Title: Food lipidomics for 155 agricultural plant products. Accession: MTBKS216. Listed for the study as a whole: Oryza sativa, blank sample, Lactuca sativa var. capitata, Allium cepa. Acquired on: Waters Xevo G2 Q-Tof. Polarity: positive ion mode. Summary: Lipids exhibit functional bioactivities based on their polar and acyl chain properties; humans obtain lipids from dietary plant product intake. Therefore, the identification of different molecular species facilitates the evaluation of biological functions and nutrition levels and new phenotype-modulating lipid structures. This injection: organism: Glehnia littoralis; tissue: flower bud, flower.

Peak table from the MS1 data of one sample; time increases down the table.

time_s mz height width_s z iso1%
63 254.202 4.4e2 2 - -
63 135.117 4.3e2 2 - -
63 494.289 2.8e2 4 - -
64 235.167 5.3e2 4 - -
64 144.982 4.6e2 9 - -
64 146.982 3.7e2 2 - -
64 175.148 3.8e2 4 - -
64 182.985 3.8e2 3 - -
65 289.190 5.3e2 3 - -
65 463.044 4.3e2 7 - -
66 414.226 1.2e3 4 - -
66 259.171 1.1e3 7 - -
66 204.033 4.7e2 5 - -
66 393.110 3.4e2 4 - -
67 207.168 4.4e2 8 - -
67 461.053 4.3e2 7 - -
67 386.196 1.8e3 5 - -
67 315.158 1.0e3 6 1 27
68 259.059 1.4e3 9 - -
68 193.052 1.4e3 5 - -
68 278.183 9.1e2 8 - -
68 297.197 7.1e2 5 - -
68 247.099 3.1e2 5 - -
68 245.045 1.2e3 10 - -
68 190.964 6.6e2 5 - -
68 241.159 5.0e2 10 - -
69 233.048 1.3e3 7 - -
69 141.070 8.4e2 13 - -
69 220.066 6.2e2 6 - -
69 279.193 4.0e2 7 - -
70 129.072 5.4e2 14 - -
70 153.070 4.2e2 5 - -
70 184.127 2.8e2 15 - -
71 203.179 9.9e2 18 - -
71 143.088 5.9e2 7 - -
71 217.013 5.5e2 4 - -
71 168.095 4.6e2 7 - -
71 159.079 4.2e2 8 - -
73 141.073 1.1e3 11 - -
73 728.325 1.0e3 6 - -
73 131.088 8.5e2 14 - -
73 117.071 6.2e2 12 - -
73 227.177 4.9e2 9 - -
73 366.207 3.4e2 10 - -
73 387.199 3.0e2 6 - -
73 187.108 2.8e2 12 - -
74 170.131 8.0e2 22 - -
74 170.108 7.1e2 9 - -
74 167.086 4.0e2 11 - -
74 147.118 3.9e2 15 - -
74 711.299 3.6e2 6 - -
76 169.103 1.2e3 17 - -
76 163.041 1.2e3 9 - -
76 145.104 1.1e3 12 - -
76 183.117 9.5e2 15 - -
76 157.103 9.4e2 10 - -
76 358.172 8.3e2 5 - -
76 171.149 7.2e2 19 - -
76 143.085 6.9e2 9 - -
76 201.129 5.3e2 12 - -
76 161.134 4.4e2 11 - -
76 193.090 3.8e2 16 - -
76 171.115 3.0e2 15 - -
77 279.160 1.2e3 12 - -
77 159.119 1.1e3 7 - -
77 205.087 8.1e2 9 - -
77 145.100 7.3e2 14 - -
77 159.083 4.9e2 13 - -
77 209.083 4.4e2 7 - -
77 129.104 4.0e2 16 - -
77 173.135 3.5e2 13 - -
80 201.166 1.9e3 7 - -
80 370.202 1.5e3 7 - -
80 149.134 6.3e2 9 - -
80 109.102 4.6e2 9 - -
80 133.102 4.3e2 13 - -
80 302.214 3.9e2 15 - -
80 119.089 3.7e2 13 - -
80 321.246 2.6e2 8 - -
82 319.228 1.5e3 12 - -
82 377.114 3.3e2 7 - -
83 371.183 3.6e2 4 - -
84 542.326 6.9e2 6 - -
84 401.197 6.9e2 10 - -
84 334.233 6.1e2 3 - -
84 581.318 4.6e2 8 - -
84 111.094 3.6e2 23 - -
84 227.179 3.2e2 6 - -
85 386.204 4.1e2 9 - -
85 618.332 9.8e2 4 1 41
85 201.161 4.6e2 2 - -
85 226.170 3.9e2 2 - -
85 581.326 3.7e2 5 - -
85 161.061 3.0e2 19 - -
86 400.212 3.9e2 5 - -
86 138.139 3.6e2 1 - -
86 523.315 3.2e2 5 - -
86 225.165 1.1e3 10 - -
86 590.387 6.4e2 5 1 61
86 582.322 3.8e2 3 - -
